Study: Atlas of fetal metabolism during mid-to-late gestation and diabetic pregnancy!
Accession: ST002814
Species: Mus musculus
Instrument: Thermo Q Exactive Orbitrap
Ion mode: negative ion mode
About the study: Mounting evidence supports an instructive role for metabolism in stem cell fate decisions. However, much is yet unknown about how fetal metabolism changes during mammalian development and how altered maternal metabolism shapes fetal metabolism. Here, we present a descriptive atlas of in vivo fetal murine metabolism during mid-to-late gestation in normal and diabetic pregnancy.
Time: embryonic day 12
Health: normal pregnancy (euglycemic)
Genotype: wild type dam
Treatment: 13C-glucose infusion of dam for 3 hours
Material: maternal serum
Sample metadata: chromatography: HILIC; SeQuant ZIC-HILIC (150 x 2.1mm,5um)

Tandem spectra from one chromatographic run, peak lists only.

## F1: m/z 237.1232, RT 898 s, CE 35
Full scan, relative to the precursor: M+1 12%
mass:
61.9867 78.9573 94.9788 95.0040 102.9817 166.0529 193.1333 200.8981 218.9091 237.1232
Relative:
3 3 2 2 2 15 13 2 9 100

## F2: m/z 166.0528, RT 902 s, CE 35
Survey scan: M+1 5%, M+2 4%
mass:
60.9915 68.9942 79.9557 80.9636 122.0312 122.9659 140.9765 166.0527
Relative:
3 12 35 3 1 9 6 100

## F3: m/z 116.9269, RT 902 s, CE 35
mass:
59.0120 60.9916 72.9682 73.0280 99.9240 116.9269
Relative:
1 35 14 13 20 100

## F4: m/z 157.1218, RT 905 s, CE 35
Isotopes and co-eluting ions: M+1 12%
mass:
74.0761 78.9574 84.0729 97.0643 113.0594 134.9714 145.1114 157.1218
Relative:
3 9 3 4 7 9 4 100

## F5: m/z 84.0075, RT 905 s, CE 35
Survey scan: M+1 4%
mass:
50.3937 55.1180 55.9246 61.7780 64.9649 80.2939
Relative:
90 88 76 95 91 100

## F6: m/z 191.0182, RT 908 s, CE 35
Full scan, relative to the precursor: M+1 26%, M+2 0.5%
mass:
85.0279 86.0312 87.0072 88.0104 111.0072 112.0104 129.0176 191.0183
Relative:
30 4 46 5 100 13 6 6

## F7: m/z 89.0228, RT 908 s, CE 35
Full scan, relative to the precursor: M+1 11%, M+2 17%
mass:
60.9917 71.0124 73.0099 89.0228
Relative:
2 2 4 100

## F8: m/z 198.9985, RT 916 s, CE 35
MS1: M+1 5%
mass:
58.9923 68.9942 128.9952 146.9859 154.9584 180.9547
Relative:
20 23 100 14 11 3

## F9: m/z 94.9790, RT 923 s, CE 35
mass:
76.9684 94.9790
Relative:
100 61

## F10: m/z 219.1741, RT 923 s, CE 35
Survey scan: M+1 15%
mass:
78.9573 219.1742
Relative:
1 100

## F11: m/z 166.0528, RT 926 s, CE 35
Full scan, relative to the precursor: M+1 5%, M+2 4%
mass:
60.9916 68.9942 79.9557 80.9635 122.0314 122.9659 140.9765 166.0527
Relative:
4 11 36 3 1 11 6 100

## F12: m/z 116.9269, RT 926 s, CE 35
mass:
60.9916 72.9682 73.0280 99.9240 100.8813 116.9269
Relative:
53 20 18 15 2 100

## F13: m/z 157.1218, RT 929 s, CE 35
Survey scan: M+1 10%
mass:
78.9574 113.0589 134.9715 157.1218
Relative:
7 5 11 100

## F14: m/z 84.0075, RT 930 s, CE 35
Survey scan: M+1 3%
mass:
62.0547 62.9552 70.0674 77.1006
Relative:
94 100 87 79

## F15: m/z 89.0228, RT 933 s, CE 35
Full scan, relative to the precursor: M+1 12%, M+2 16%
mass:
59.0124 66.9232 71.0124 73.0098 79.0619 82.8665 89.0228
Relative:
3 2 3 3 2 2 100

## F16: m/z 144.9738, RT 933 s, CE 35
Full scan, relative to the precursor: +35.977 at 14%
mass:
56.9943 60.9915 71.0485 83.0484 100.9839 101.0592
Relative:
100 11 3 11 16 11

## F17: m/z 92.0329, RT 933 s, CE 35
mass:
50.2161 53.5497 55.0214 63.5860 73.0103 92.0329
Relative:
4 5 5 6 12 100

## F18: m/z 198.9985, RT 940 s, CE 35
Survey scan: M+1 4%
mass:
58.9924 68.9942 78.9575 128.9952 146.9861 154.9585
Relative:
21 28 4 100 15 10

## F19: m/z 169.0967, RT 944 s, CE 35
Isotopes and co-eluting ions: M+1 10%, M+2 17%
mass:
71.0122 78.0279 93.8833 125.0957 142.1222 150.0930 169.0968
Relative:
6 5 5 10 13 6 100

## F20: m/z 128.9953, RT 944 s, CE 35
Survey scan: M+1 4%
mass:
58.9923 68.9941 85.0278 128.9952
Relative:
73 69 7 100

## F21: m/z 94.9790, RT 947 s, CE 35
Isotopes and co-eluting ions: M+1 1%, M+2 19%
mass:
76.9684 94.9790
Relative:
100 60

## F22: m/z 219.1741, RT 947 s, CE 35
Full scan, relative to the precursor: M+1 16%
mass:
78.9573 219.1742
Relative:
1 100

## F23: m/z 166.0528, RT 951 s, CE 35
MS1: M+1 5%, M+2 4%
mass:
56.9943 60.9916 68.9942 79.9557 80.9637 122.9659 140.9764 166.0527
Relative:
2 8 15 38 3 25 12 100

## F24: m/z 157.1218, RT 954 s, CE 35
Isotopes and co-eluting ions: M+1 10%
mass:
78.9572 95.9071 113.0592 128.0972 134.9724 142.1482 157.1218
Relative:
5 2 5 3 6 3 100

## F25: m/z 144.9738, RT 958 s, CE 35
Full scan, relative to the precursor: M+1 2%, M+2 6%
mass:
56.9943 60.9916 83.0485 99.0410 100.9840 101.0589
Relative:
100 13 4 4 19 7

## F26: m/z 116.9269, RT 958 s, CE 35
mass:
59.0125 60.9916 72.9682 73.0279 99.9243 116.9269
Relative:
3 71 25 18 17 100

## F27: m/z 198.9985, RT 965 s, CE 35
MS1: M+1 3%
mass:
58.9924 68.9941 78.9574 128.9952 146.9861 154.9580
Relative:
21 27 4 100 14 6

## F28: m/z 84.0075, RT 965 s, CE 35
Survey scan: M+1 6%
mass:
55.2634 74.3778 76.6525
Relative:
89 91 100

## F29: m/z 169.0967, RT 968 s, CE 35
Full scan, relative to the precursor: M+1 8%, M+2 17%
mass:
125.0956 169.0967
Relative:
16 100

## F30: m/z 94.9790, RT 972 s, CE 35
mass:
76.9684 94.9790
Relative:
100 58

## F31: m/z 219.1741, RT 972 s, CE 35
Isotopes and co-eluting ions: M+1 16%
mass:
219.0927 219.1396 219.1742 219.2191 219.2447 219.2674
Relative:
1 1 100 1 1 1

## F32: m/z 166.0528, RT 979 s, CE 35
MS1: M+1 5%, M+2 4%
mass:
56.9943 60.9916 68.9942 79.9557 122.9659 140.9764 166.0526
Relative:
9 32 9 14 100 47 37

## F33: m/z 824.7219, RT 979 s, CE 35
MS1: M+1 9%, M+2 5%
mass:
139.1337 166.0527 211.1656 327.2035 385.0159 400.8662 506.8300 612.7936 718.7581
Relative:
15 20 16 13 15 21 21 100 33

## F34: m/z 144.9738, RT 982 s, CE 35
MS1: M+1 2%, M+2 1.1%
mass:
56.9943 60.9916 100.9840
Relative:
100 15 20

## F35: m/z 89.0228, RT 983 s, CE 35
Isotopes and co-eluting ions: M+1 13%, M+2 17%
mass:
59.0123 71.0122 73.0099 83.0152 89.0228
Relative:
2 3 3 2 100

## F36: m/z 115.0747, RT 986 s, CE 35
mass:
56.9943 59.9837 68.9942 71.0123 71.0485 72.0157 97.8726 115.0746
Relative:
10 25 19 100 20 6 6 43

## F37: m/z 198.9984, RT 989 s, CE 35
mass:
58.9923 68.9942 93.9893 128.9952 146.9858
Relative:
19 28 3 100 14

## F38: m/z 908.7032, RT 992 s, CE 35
mass:
84.1048 317.9958 338.2590 533.5485 562.9664 585.5308 718.7615 898.6604
Relative:
41 53 45 49 48 49 100 50

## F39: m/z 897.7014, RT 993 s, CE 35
mass:
63.7788 70.1667 73.7244 91.2404 110.3463 140.7782 308.9917 351.0394 858.4859
Relative:
25 21 25 100 26 28 26 28 31

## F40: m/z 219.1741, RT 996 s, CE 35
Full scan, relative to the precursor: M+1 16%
mass:
219.0939 219.1358 219.1742 219.2205 219.2670
Relative:
1 1 100 1 1
